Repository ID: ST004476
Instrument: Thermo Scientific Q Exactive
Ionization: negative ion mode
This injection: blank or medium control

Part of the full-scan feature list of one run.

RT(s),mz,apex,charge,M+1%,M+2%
117,251.148,4.8e4,-,-,-
117,160.015,4.0e4,-,-,-
117,230.103,4.0e4,-,-,-
117,192.088,3.1e4,-,-,-
117,285.207,1.6e5,-,-,-
117,249.150,1.6e5,-,-,-
117,85.029,1.6e5,-,-,-
117,187.097,1.5e5,-,-,-
117,229.144,1.4e5,-,-,-
117,243.160,1.4e5,-,-,-
117,215.129,1.3e5,-,-,-
117,177.092,1.3e5,-,-,-
117,179.071,1.3e5,-,-,-
117,201.150,1.3e5,-,-,-
117,313.181,1.3e5,-,-,-
117,220.147,1.3e5,-,-,-
117,295.228,1.2e5,-,-,-
117,234.150,1.2e5,-,-,-
117,243.196,1.2e5,-,-,-
117,184.098,1.1e5,-,-,-
117,301.238,1.1e5,-,-,-
117,273.134,1.1e5,-,-,-
117,225.150,1.1e5,-,-,-
117,357.155,1.0e5,-,-,-
117,154.994,1.0e5,-,-,-
117,287.223,1.0e5,-,-,-
117,341.270,1.0e5,-,-,-
117,257.176,9.6e4,-,-,-
117,277.181,9.6e4,-,-,-
117,245.140,9.5e4,-,-,-
117,277.144,9.4e4,-,-,-
117,311.223,9.4e4,-,-,-
117,383.317,9.2e4,-,-,-
117,257.139,9.2e4,-,-,-
117,397.332,9.1e4,-,-,-
117,166.051,8.9e4,-,-,-
117,236.165,8.3e4,-,-,-
117,243.124,8.2e4,-,-,-
117,217.012,7.8e4,-,-,-
117,165.056,7.7e4,-,-,-
